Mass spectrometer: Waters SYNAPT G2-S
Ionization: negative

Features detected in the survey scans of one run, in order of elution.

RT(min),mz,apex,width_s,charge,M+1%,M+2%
22.14,232.973,1.1e2,1,-,-,-
22.15,232.924,1.5e2,1,-,-,-
22.15,218.006,1.6e2,4,-,-,-
22.20,116.972,1.4e2,5,-,-,-
22.20,174.993,9.9e1,2,-,-,-
22.21,232.924,1.6e2,3,-,-,-
22.22,183.066,1.3e2,3,-,-,-
22.24,154.947,1.4e2,4,-,-,-
22.28,116.973,1.4e2,1,-,-,-
22.28,284.266,1.0e2,1,-,-,-
22.30,218.006,1.5e2,6,-,-,-
22.31,208.934,1.4e2,2,-,-,-
22.32,284.264,1.0e2,3,-,-,-
22.34,183.067,1.1e2,1,-,-,-
22.36,59.014,1.2e2,2,-,-,-
22.39,218.004,1.6e2,3,-,-,-
22.40,183.065,1.2e2,2,-,-,-
22.42,59.014,9.2e1,2,-,-,-
22.45,174.989,1.0e2,3,-,-,-
22.49,284.268,1.2e2,4,-,-,-
22.53,116.972,1.3e2,8,-,-,-
22.59,145.049,7.0e1,2,-,-,-
22.60,116.971,1.2e2,2,-,-,-
22.61,201.024,1.1e2,8,-,-,-
22.63,173.013,1.1e2,2,-,-,-
22.64,59.013,8.9e1,3,-,-,-
22.72,174.992,1.3e2,2,-,-,-
22.72,223.026,1.1e2,3,-,-,-
22.75,174.991,9.6e1,2,-,-,-
22.75,116.972,1.7e2,6,-,-,-
22.81,84.950,1.0e2,2,-,-,-
22.83,82.954,1.6e2,2,-,-,-
22.86,174.992,1.1e2,3,-,-,-
22.87,223.027,1.5e2,3,-,-,-
22.88,59.014,1.6e2,4,-,-,-
22.88,232.924,1.5e2,2,-,-,-
22.96,82.954,1.4e2,4,-,-,-
22.96,172.959,1.7e2,1,-,-,-
22.98,208.935,8.4e1,1,-,-,-
22.98,174.993,1.2e2,2,-,-,-
23.01,59.014,1.2e2,4,-,-,-
23.04,183.067,9.1e1,1,-,-,-
23.04,94.925,7.0e1,2,-,-,-
23.07,116.973,8.5e1,2,-,-,-
23.09,232.925,1.5e2,2,-,-,-
23.16,173.015,9.0e1,1,-,-,-
23.16,183.067,8.0e1,3,-,-,-
23.17,208.936,6.6e1,1,-,-,-
23.22,59.014,1.6e2,3,-,-,-
23.22,84.951,1.2e2,1,-,-,-
23.26,284.270,9.8e1,2,-,-,-
23.28,183.065,9.9e1,1,-,-,-
23.30,178.052,9.9e1,2,-,-,-
23.32,183.066,1.7e2,2,-,-,-
23.32,201.025,1.5e2,2,-,-,-
23.34,172.958,1.6e2,7,-,-,-
23.34,116.973,1.3e2,5,-,-,-
23.38,225.008,1.2e2,2,-,-,-
23.41,183.067,7.2e1,2,-,-,-
23.42,116.972,1.5e2,2,-,-,-
23.44,116.973,1.0e2,2,-,-,-
23.45,59.014,1.6e2,1,-,-,-
23.46,173.013,1.4e2,2,-,-,-
23.46,201.025,9.3e1,2,-,-,-
23.49,232.976,1.5e2,5,-,-,-
23.52,116.973,1.1e2,2,-,-,-
23.53,174.994,1.2e2,2,-,-,-
23.54,218.006,1.3e2,2,-,-,-
23.55,145.050,8.8e1,1,-,-,-
23.56,183.066,1.5e2,3,-,-,-
23.59,82.954,1.3e2,3,-,-,-
23.60,232.977,1.8e2,4,-,-,-
23.60,183.067,1.1e2,3,-,-,-
23.63,145.050,9.7e1,1,-,-,-
23.65,116.972,1.4e2,10,-,-,-
23.65,82.954,1.4e2,3,-,-,-
23.67,59.014,1.6e2,5,-,-,-
23.68,172.958,1.4e2,2,-,-,-
23.69,178.053,1.4e2,3,-,-,-
23.69,284.268,1.4e2,1,-,-,-
23.71,92.928,7.6e1,1,-,-,-
23.74,218.006,1.5e2,3,-,-,-
23.75,116.973,1.6e2,5,-,-,-
23.76,173.014,7.3e1,1,-,-,-
23.76,201.024,1.1e2,1,-,-,-
23.78,284.267,1.2e2,1,-,-,-
23.81,178.050,1.2e2,3,-,-,-
23.82,201.025,1.6e2,1,-,-,-
23.88,218.007,1.0e2,2,-,-,-
23.90,232.976,1.3e2,4,-,-,-
23.91,223.027,1.6e2,1,-,-,-
23.92,174.992,1.1e2,1,-,-,-
23.96,218.007,1.6e2,10,-,-,-
23.98,173.013,1.2e2,2,-,-,-
23.99,154.948,1.6e2,5,-,-,-
24.01,201.026,1.0e2,3,-,-,-
24.06,59.014,1.6e2,6,-,-,-
24.08,183.067,1.2e2,4,-,-,-
24.08,201.025,9.9e1,3,-,-,-
24.09,84.952,1.3e2,2,-,-,-
24.10,784.215,9.3e1,1,-,-,-
24.12,187.098,9.5e1,1,-,-,-
24.15,201.025,7.3e1,2,-,-,-
24.18,232.976,1.6e2,4,-,-,-
24.18,154.946,1.2e2,2,-,-,-
24.19,232.925,1.7e2,3,-,-,-
24.19,183.066,1.3e2,2,-,-,-
24.20,174.993,7.9e1,2,-,-,-
24.26,173.013,9.7e1,3,-,-,-
24.30,59.013,7.0e1,1,-,-,-
24.32,232.925,1.4e2,3,-,-,-
24.35,232.925,1.7e2,3,-,-,-
24.37,232.976,1.1e2,3,-,-,-
24.37,284.267,1.3e2,3,-,-,-
24.38,92.928,8.3e1,4,-,-,-
24.39,173.013,7.0e1,1,-,-,-
24.40,218.008,1.5e2,2,-,-,-
24.41,183.067,1.5e2,2,-,-,-
24.43,232.974,1.1e2,2,-,-,-
24.43,232.925,1.5e2,4,-,-,-
24.43,201.025,1.3e2,2,-,-,-
24.43,223.030,1.7e2,5,-,-,-
24.48,142.020,9.1e1,1,-,-,-
24.48,183.067,8.9e1,3,-,-,-
24.51,92.929,9.0e1,1,-,-,-
24.52,96.970,8.6e1,2,-,-,-
24.55,116.972,1.3e2,2,-,-,-
24.56,183.067,1.2e2,4,-,-,-
24.58,208.935,1.5e2,3,-,-,-
24.62,59.014,9.8e1,2,-,-,-
24.63,284.266,9.3e1,1,-,-,-
24.63,223.029,1.2e2,2,-,-,-
24.70,59.014,1.3e2,5,-,-,-
24.71,82.954,1.7e2,1,-,-,-
24.72,116.973,1.6e2,6,-,-,-
24.74,218.008,1.3e2,2,-,-,-
24.77,59.014,1.2e2,2,-,-,-
24.77,201.026,1.7e2,2,-,-,-
24.78,145.050,9.2e1,1,-,-,-
24.81,59.013,1.5e2,2,-,-,-
24.82,208.935,8.6e1,1,-,-,-
24.83,223.028,1.6e2,2,-,-,-
24.83,201.027,1.1e2,2,-,-,-
24.85,183.065,8.9e1,1,-,-,-
24.88,154.949,1.3e2,3,-,-,-
24.92,201.028,1.2e2,1,-,-,-
24.94,116.972,1.0e2,1,-,-,-
24.95,172.958,1.7e2,1,-,-,-
24.95,232.926,1.5e2,1,-,-,-
24.95,154.950,1.5e2,1,-,-,-
24.98,232.927,1.0e2,1,-,-,-
